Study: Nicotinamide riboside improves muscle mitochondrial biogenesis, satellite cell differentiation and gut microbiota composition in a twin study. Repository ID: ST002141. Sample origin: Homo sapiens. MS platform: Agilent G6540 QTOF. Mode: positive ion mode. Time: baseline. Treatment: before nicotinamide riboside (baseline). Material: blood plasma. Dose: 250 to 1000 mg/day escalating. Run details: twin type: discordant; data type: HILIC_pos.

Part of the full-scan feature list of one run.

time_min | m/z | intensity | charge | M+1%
10.41 | 326.254 | 4.1e2 | - | -
10.42 | 199.130 | 6.7e2 | - | -
10.42 | 172.957 | 6.4e2 | - | -
10.43 | 104.071 | 8.4e2 | - | -
10.43 | 59.049 | 4.7e2 | - | -
10.44 | 123.086 | 6.6e2 | - | -
10.44 | 235.000 | 5.5e2 | - | -
10.44 | 197.128 | 5.0e2 | - | -
10.44 | 310.311 | 4.1e2 | - | -
10.45 | 119.089 | 1.2e3 | - | -
10.45 | 109.076 | 1.1e3 | - | -
10.45 | 146.080 | 4.0e2 | - | -
10.46 | 229.199 | 5.4e2 | - | -
10.46 | 117.091 | 5.2e2 | - | -
10.47 | 152.099 | 5.6e2 | - | -
10.47 | 226.161 | 5.5e2 | - | -
10.47 | 114.091 | 4.5e2 | - | -
10.48 | 366.372 | 4.8e2 | - | -
10.48 | 675.682 | 4.0e2 | - | -
10.50 | 209.138 | 8.4e2 | - | -
10.51 | 193.929 | 4.9e2 | - | -
10.52 | 139.122 | 1.1e3 | - | -
10.52 | 199.130 | 7.7e2 | - | -
10.52 | 254.161 | 5.1e2 | - | -
10.52 | 157.170 | 4.0e2 | - | -
10.53 | 196.152 | 6.4e2 | - | -
10.53 | 199.143 | 3.9e2 | - | -
10.53 | 145.985 | 3.9e2 | - | -
10.53 | 235.001 | 3.7e2 | - | -
10.54 | 142.097 | 6.8e2 | - | -
10.54 | 369.382 | 4.2e2 | - | -
10.54 | 193.108 | 4.2e2 | - | -
10.55 | 89.060 | 6.3e2 | - | -
10.55 | 155.082 | 5.8e2 | - | -
10.55 | 316.320 | 4.6e2 | - | -
10.56 | 251.185 | 9.9e2 | - | -
10.56 | 208.134 | 6.1e2 | - | -
10.56 | 267.180 | 5.3e2 | - | -
10.56 | 203.064 | 4.9e2 | - | -
10.56 | 240.180 | 4.8e2 | - | -
10.57 | 59.049 | 4.6e2 | - | -
10.58 | 226.179 | 5.5e2 | - | -
10.58 | 227.173 | 4.4e2 | - | -
10.58 | 272.231 | 4.3e2 | - | -
10.59 | 179.127 | 6.2e2 | - | -
10.59 | 182.137 | 4.6e2 | - | -
10.59 | 924.011 | 4.3e2 | - | -
10.60 | 193.142 | 1.4e3 | - | -
10.60 | 150.112 | 8.8e2 | - | -
10.60 | 296.212 | 4.7e2 | - | -
10.60 | 298.221 | 4.4e2 | - | -
10.61 | 225.131 | 7.1e2 | - | -
10.61 | 103.050 | 5.0e2 | - | -
10.61 | 226.126 | 3.9e2 | - | -
10.61 | 146.085 | 3.8e2 | - | -
10.62 | 437.345 | 1.2e3 | - | -
10.62 | 393.288 | 6.0e2 | - | -
10.62 | 279.159 | 5.2e2 | - | -
10.63 | 309.227 | 1.2e3 | - | -
10.63 | 256.175 | 7.7e2 | - | -
10.63 | 675.671 | 5.1e2 | - | -
10.63 | 419.314 | 5.1e2 | - | -
10.63 | 211.086 | 4.8e2 | - | -
10.63 | 676.679 | 4.5e2 | - | -
10.63 | 203.061 | 4.4e2 | - | -
10.63 | 266.223 | 3.9e2 | - | -
10.64 | 295.212 | 1.6e3 | - | -
10.64 | 212.149 | 1.5e3 | - | -
10.64 | 197.130 | 6.3e2 | - | -
10.64 | 111.055 | 6.3e2 | - | -
10.64 | 227.177 | 6.3e2 | - | -
10.64 | 282.198 | 4.2e2 | - | -
10.64 | 185.127 | 3.7e2 | - | -
10.65 | 168.123 | 1.9e3 | - | -
10.65 | 237.170 | 1.7e3 | - | -
10.65 | 237.231 | 5.8e2 | - | -
10.65 | 114.092 | 5.1e2 | - | -
10.65 | 90.935 | 4.6e2 | - | -
10.65 | 675.680 | 3.8e2 | - | -
10.66 | 281.196 | 8.5e2 | - | -
10.66 | 165.112 | 8.4e2 | - | -
10.66 | 178.106 | 7.2e2 | - | -
10.66 | 527.432 | 4.1e2 | - | -
10.66 | 183.111 | 4.0e2 | - | -
10.67 | 223.154 | 1.6e3 | - | -
10.67 | 312.238 | 7.1e2 | - | -
10.67 | 325.201 | 4.6e2 | - | -
10.67 | 563.469 | 4.2e2 | - | -
10.69 | 707.490 | 9.0e2 | - | -
10.69 | 203.063 | 5.8e2 | - | -
10.69 | 780.638 | 4.6e2 | - | -
10.70 | 708.511 | 2.1e3 | 1 | 50
10.70 | 196.154 | 5.9e2 | - | -
10.71 | 112.039 | 6.3e2 | - | -
10.72 | 593.599 | 6.1e2 | - | -
10.72 | 556.437 | 5.4e2 | - | -
10.73 | 196.126 | 8.9e2 | - | -
10.73 | 336.324 | 6.9e2 | - | -
10.73 | 107.069 | 6.3e2 | - | -
10.73 | 714.590 | 3.9e2 | - | -
10.75 | 199.133 | 4.7e2 | - | -
10.76 | 143.117 | 5.7e2 | - | -
10.77 | 358.092 | 4.2e2 | - | -
10.77 | 550.629 | 3.8e2 | - | -
10.78 | 225.126 | 4.5e2 | - | -
10.78 | 784.661 | 4.0e2 | - | -
10.81 | 377.323 | 6.8e2 | - | -
10.82 | 728.655 | 4.3e2 | - | -
10.83 | 683.597 | 6.6e2 | - | -
10.83 | 172.956 | 6.5e2 | - | -
10.84 | 820.739 | 4.6e2 | - | -
10.84 | 209.136 | 4.4e2 | - | -
10.84 | 628.493 | 3.9e2 | - | -
10.85 | 768.703 | 4.2e2 | - | -
10.86 | 810.753 | 4.2e2 | - | -
10.87 | 700.624 | 7.9e2 | - | -
10.87 | 782.719 | 4.1e2 | - | -
10.88 | 378.322 | 5.9e2 | - | -
10.88 | 235.093 | 5.4e2 | - | -
10.88 | 794.720 | 4.1e2 | - | -
10.89 | 234.098 | 5.3e2 | - | -
10.89 | 347.318 | 5.2e2 | - | -
10.89 | 848.769 | 4.6e2 | 1 | 70
10.89 | 306.278 | 3.8e2 | - | -
10.90 | 366.375 | 5.3e2 | - | -
10.90 | 796.741 | 4.6e2 | - | -
10.90 | 824.768 | 4.3e2 | - | -
10.90 | 822.753 | 4.1e2 | - | -
10.91 | 277.197 | 5.0e2 | - | -
10.91 | 836.765 | 3.9e2 | - | -
10.92 | 226.159 | 8.2e2 | - | -
10.92 | 363.312 | 6.0e2 | - | -
10.94 | 285.298 | 7.2e2 | - | -
10.94 | 902.818 | 5.0e2 | 1 | 66
10.94 | 372.346 | 4.9e2 | - | -
10.94 | 297.242 | 4.7e2 | - | -
10.95 | 234.221 | 4.6e2 | - | -
10.95 | 585.479 | 4.2e2 | - | -
10.97 | 216.195 | 3.8e2 | - | -
10.98 | 239.084 | 1.0e3 | - | -
10.98 | 605.387 | 6.7e2 | - | -
10.98 | 325.200 | 6.4e2 | - | -
10.99 | 313.329 | 4.6e2 | - | -
10.99 | 267.171 | 4.1e2 | - | -
11.00 | 396.360 | 5.8e2 | - | -
11.00 | 251.156 | 3.9e2 | - | -
11.01 | 124.039 | 6.2e2 | - | -
11.01 | 585.471 | 4.5e2 | - | -
11.02 | 615.483 | 6.6e2 | 1 | 45
11.02 | 279.159 | 5.5e2 | - | -
11.02 | 557.446 | 5.4e2 | - | -
11.02 | 318.027 | 4.4e2 | - | -
11.02 | 294.205 | 4.0e2 | - | -
11.03 | 484.399 | 4.3e2 | - | -
11.03 | 322.282 | 4.0e2 | - | -
11.03 | 208.171 | 3.8e2 | - | -
11.04 | 308.296 | 2.0e3 | - | -
11.04 | 257.222 | 7.5e2 | - | -
11.04 | 305.266 | 4.5e2 | - | -
11.06 | 708.513 | 4.4e2 | - | -
11.07 | 659.514 | 5.2e2 | - | -
11.07 | 290.282 | 4.9e2 | - | -
11.07 | 396.351 | 4.7e2 | - | -
11.08 | 193.143 | 7.2e2 | - | -
11.08 | 716.542 | 4.9e2 | - | -
11.09 | 604.385 | 2.0e3 | - | -
11.09 | 206.190 | 5.7e2 | - | -
11.09 | 283.179 | 4.5e2 | - | -
11.09 | 711.208 | 3.7e2 | - | -
11.09 | 542.423 | 3.7e2 | - | -
11.10 | 239.149 | 1.3e3 | - | -
11.10 | 213.146 | 6.4e2 | - | -
11.10 | 218.078 | 6.3e2 | - | -
11.10 | 200.164 | 5.2e2 | - | -
11.10 | 133.084 | 4.8e2 | - | -
11.10 | 172.170 | 4.8e2 | - | -
11.11 | 297.244 | 6.8e2 | - | -
11.11 | 364.307 | 5.7e2 | 1 | 38
11.11 | 352.321 | 5.1e2 | - | -
11.12 | 337.323 | 6.9e2 | - | -
11.12 | 279.160 | 6.3e2 | - | -
11.12 | 283.281 | 6.1e2 | - | -
11.12 | 300.202 | 5.6e2 | - | -
11.12 | 498.402 | 5.4e2 | - | -
11.13 | 230.173 | 7.2e2 | - | -
11.13 | 309.301 | 6.9e2 | - | -
11.13 | 440.357 | 6.5e2 | - | -
11.13 | 440.380 | 5.8e2 | - | -
11.13 | 547.399 | 5.7e2 | - | -
11.14 | 224.127 | 6.4e2 | - | -
11.14 | 255.206 | 5.0e2 | - | -
11.14 | 702.538 | 4.7e2 | - | -
11.14 | 225.128 | 4.2e2 | - | -
11.14 | 542.430 | 4.2e2 | - | -
11.14 | 300.289 | 3.9e2 | - | -
11.15 | 334.308 | 8.4e2 | - | -
11.15 | 199.130 | 7.1e2 | - | -
11.15 | 135.055 | 3.9e2 | - | -
11.16 | 123.095 | 1.0e3 | - | -
11.16 | 256.263 | 8.8e2 | - | -
11.16 | 572.460 | 5.4e2 | - | -
11.16 | 300.224 | 4.8e2 | - | -
11.16 | 305.270 | 4.7e2 | - | -
11.17 | 223.216 | 6.0e2 | - | -
11.17 | 392.288 | 5.8e2 | - | -
11.17 | 211.171 | 4.2e2 | - | -
11.17 | 149.070 | 4.1e2 | - | -
11.18 | 239.082 | 1.1e3 | - | -
11.18 | 245.193 | 8.5e2 | - | -
11.18 | 454.372 | 5.6e2 | - | -
11.18 | 251.153 | 5.4e2 | - | -
11.18 | 294.210 | 4.7e2 | - | -
11.18 | 306.278 | 4.2e2 | - | -
11.19 | 240.193 | 6.4e2 | - | -
11.19 | 311.186 | 6.1e2 | - | -
11.19 | 601.472 | 5.7e2 | - | -
11.19 | 225.122 | 5.2e2 | - | -
11.19 | 133.077 | 4.9e2 | - | -
11.19 | 107.070 | 4.7e2 | - | -
11.19 | 196.128 | 4.1e2 | - | -
11.19 | 223.151 | 3.9e2 | - | -
11.20 | 203.064 | 7.9e2 | - | -
11.20 | 133.082 | 4.9e2 | - | -
11.20 | 367.376 | 4.0e2 | - | -
11.20 | 806.572 | 3.8e2 | - | -
11.21 | 235.131 | 5.0e2 | - | -
11.21 | 297.240 | 4.2e2 | - | -
11.21 | 335.281 | 4.0e2 | - | -
11.21 | 392.284 | 3.9e2 | - | -
11.22 | 243.208 | 7.1e2 | - | -
11.22 | 319.283 | 6.8e2 | - | -
11.22 | 174.129 | 4.1e2 | - | -
11.22 | 645.500 | 4.1e2 | - | -
11.22 | 396.356 | 3.9e2 | - | -
11.23 | 226.122 | 5.5e2 | - | -
11.23 | 440.360 | 5.1e2 | - | -
11.23 | 267.175 | 4.4e2 | - | -
11.25 | 169.086 | 8.3e2 | - | -
11.25 | 688.518 | 5.7e2 | - | -
11.25 | 484.403 | 5.6e2 | - | -
11.26 | 782.566 | 4.3e2 | 1 | 56
11.26 | 528.431 | 3.9e2 | - | -
11.27 | 193.143 | 7.7e2 | - | -
11.27 | 244.263 | 5.6e2 | - | -
11.27 | 759.571 | 4.6e2 | - | -
11.28 | 89.060 | 6.7e2 | - | -
11.28 | 181.172 | 5.0e2 | - | -
11.28 | 268.227 | 4.4e2 | - | -
11.28 | 164.143 | 4.1e2 | - | -
11.30 | 600.468 | 1.6e3 | - | -
11.30 | 251.184 | 7.5e2 | - | -
11.30 | 172.133 | 6.6e2 | - | -
11.30 | 349.294 | 4.9e2 | - | -
11.30 | 760.587 | 4.6e2 | - | -
11.30 | 300.289 | 4.1e2 | - | -
11.31 | 214.180 | 1.0e3 | - | -
11.31 | 272.222 | 5.7e2 | - | -
11.31 | 408.331 | 5.3e2 | - | -
11.31 | 392.286 | 4.9e2 | - | -
11.31 | 283.177 | 4.9e2 | - | -
11.31 | 178.123 | 3.9e2 | - | -
11.32 | 277.196 | 5.8e2 | - | -
11.32 | 167.153 | 4.6e2 | - | -
11.32 | 746.561 | 4.5e2 | - | -
11.33 | 385.350 | 1.1e3 | - | -
11.33 | 203.062 | 9.2e2 | - | -
11.33 | 498.403 | 5.9e2 | - | -
11.33 | 319.287 | 5.8e2 | - | -
11.33 | 200.201 | 3.8e2 | - | -
11.34 | 195.186 | 6.6e2 | - | -
11.34 | 372.273 | 6.5e2 | - | -
11.34 | 294.251 | 5.4e2 | - | -
11.34 | 629.502 | 3.9e2 | - | -
11.35 | 229.198 | 1.2e3 | - | -
11.35 | 758.569 | 7.0e2 | - | -
11.35 | 325.201 | 6.4e2 | - | -
11.35 | 251.156 | 6.2e2 | - | -
11.35 | 322.282 | 5.5e2 | - | -
11.35 | 153.138 | 5.2e2 | - | -
11.35 | 394.315 | 4.3e2 | - | -
11.36 | 234.222 | 9.1e2 | - | -
11.36 | 183.104 | 6.1e2 | - | -
11.36 | 440.384 | 5.2e2 | - | -
11.36 | 432.285 | 5.1e2 | - | -
11.36 | 267.170 | 4.7e2 | - | -
11.36 | 645.492 | 4.2e2 | - | -
11.36 | 703.539 | 3.8e2 | - | -
11.37 | 676.678 | 7.3e2 | - | -
11.37 | 171.148 | 3.7e2 | - | -
11.38 | 256.176 | 6.6e2 | - | -
11.38 | 226.122 | 6.2e2 | - | -
11.38 | 199.183 | 4.4e2 | - | -
11.39 | 200.165 | 6.0e2 | - | -
11.39 | 210.114 | 3.7e2 | - | -
11.40 | 337.329 | 1.0e3 | - | -
11.40 | 157.135 | 8.2e2 | - | -
11.40 | 279.158 | 6.9e2 | - | -
11.40 | 133.082 | 6.4e2 | - | -
11.40 | 354.337 | 5.8e2 | - | -
11.40 | 453.355 | 4.7e2 | - | -
11.40 | 153.100 | 4.4e2 | - | -
11.40 | 786.204 | 3.7e2 | - | -
11.41 | 203.063 | 1.1e3 | - | -
11.41 | 410.348 | 5.6e2 | - | -
11.41 | 344.228 | 4.9e2 | - | -
11.41 | 256.229 | 4.6e2 | - | -
11.42 | 322.286 | 9.7e2 | - | -
11.42 | 243.135 | 8.6e2 | - | -
11.42 | 181.170 | 6.2e2 | - | -
11.42 | 209.165 | 5.6e2 | - | -
11.42 | 514.419 | 4.7e2 | - | -
11.42 | 297.242 | 4.6e2 | - | -
11.42 | 272.223 | 3.8e2 | - | -
11.43 | 309.297 | 8.5e2 | - | -
11.43 | 204.137 | 6.6e2 | - | -
11.43 | 213.196 | 5.8e2 | - | -
11.43 | 92.933 | 5.4e2 | - | -
11.43 | 211.169 | 5.1e2 | - | -
11.43 | 313.331 | 3.8e2 | - | -
11.44 | 333.300 | 1.0e3 | - | -
11.44 | 178.159 | 9.2e2 | - | -
11.44 | 123.055 | 4.5e2 | - | -
11.44 | 211.086 | 4.2e2 | - | -
11.45 | 316.320 | 6.8e2 | - | -
11.45 | 311.186 | 5.0e2 | - | -
11.45 | 161.071 | 4.1e2 | - | -
11.45 | 421.354 | 4.1e2 | - | -
11.45 | 283.284 | 3.8e2 | - | -
11.46 | 251.152 | 5.1e2 | - | -
11.47 | 334.310 | 8.3e2 | - | -
11.47 | 251.184 | 6.0e2 | - | -
11.47 | 243.132 | 5.9e2 | - | -
11.47 | 116.069 | 5.7e2 | - | -
11.47 | 172.097 | 4.7e2 | - | -
11.47 | 240.193 | 4.1e2 | - | -
11.47 | 442.334 | 3.9e2 | - | -
11.48 | 156.101 | 6.3e2 | - | -
11.48 | 251.156 | 5.4e2 | - | -
11.48 | 313.329 | 4.9e2 | - | -
11.48 | 224.127 | 4.0e2 | - | -
11.48 | 367.373 | 3.7e2 | - | -
11.49 | 242.219 | 5.8e2 | - | -
11.49 | 136.054 | 4.8e2 | - | -
11.49 | 235.138 | 3.8e2 | - | -
11.51 | 199.127 | 1.1e3 | - | -
11.51 | 214.180 | 8.4e2 | - | -
11.51 | 300.201 | 6.5e2 | - | -
11.51 | 453.346 | 4.8e2 | - | -
11.51 | 732.544 | 3.8e2 | - | -
11.52 | 171.149 | 5.0e2 | - | -
11.52 | 227.210 | 4.8e2 | - | -
11.52 | 760.576 | 3.9e2 | - | -
11.53 | 429.340 | 6.3e2 | - | -
11.53 | 204.137 | 5.3e2 | - | -
11.53 | 306.280 | 3.7e2 | - | -
11.54 | 111.056 | 6.8e2 | - | -
11.54 | 224.130 | 6.1e2 | - | -
11.54 | 484.406 | 5.7e2 | - | -
11.54 | 440.376 | 5.6e2 | - | -
11.54 | 243.137 | 4.6e2 | - | -
11.54 | 138.056 | 4.5e2 | - | -
11.54 | 318.025 | 4.3e2 | - | -
11.54 | 293.176 | 3.9e2 | - | -
11.55 | 157.170 | 6.3e2 | - | -
11.55 | 211.170 | 5.3e2 | - | -
11.55 | 294.208 | 4.9e2 | - | -
11.55 | 311.183 | 4.2e2 | - | -
11.56 | 243.205 | 5.6e2 | - | -
11.56 | 392.288 | 5.1e2 | - | -
11.56 | 144.139 | 4.4e2 | - | -
11.56 | 440.358 | 4.4e2 | - | -
11.57 | 325.203 | 5.9e2 | - | -
11.57 | 216.196 | 5.5e2 | - | -
11.57 | 356.317 | 4.7e2 | - | -
11.57 | 379.324 | 3.7e2 | - | -
11.58 | 319.283 | 7.7e2 | - | -
11.58 | 347.315 | 6.3e2 | - | -
11.58 | 288.254 | 5.0e2 | - | -
11.58 | 208.132 | 4.8e2 | - | -
11.58 | 166.122 | 4.3e2 | - | -
11.59 | 240.195 | 5.5e2 | - | -
11.59 | 572.455 | 5.4e2 | - | -
11.60 | 256.173 | 5.6e2 | - | -
11.60 | 255.209 | 4.8e2 | - | -
11.61 | 209.161 | 6.5e2 | - | -
11.61 | 440.380 | 6.3e2 | - | -
11.61 | 659.511 | 5.6e2 | - | -
11.61 | 406.203 | 5.4e2 | - | -
11.61 | 150.075 | 5.1e2 | - | -
11.61 | 300.226 | 4.5e2 | - | -
11.61 | 225.194 | 4.3e2 | - | -
11.61 | 586.453 | 4.1e2 | - | -
11.62 | 319.288 | 4.1e2 | - | -
11.62 | 254.149 | 4.1e2 | - | -
11.63 | 227.172 | 1.7e3 | - | -
11.63 | 585.475 | 6.9e2 | - | -
11.63 | 396.355 | 5.4e2 | - | -
11.63 | 110.060 | 5.2e2 | - | -
11.63 | 298.048 | 5.1e2 | - | -
11.63 | 128.107 | 4.9e2 | - | -
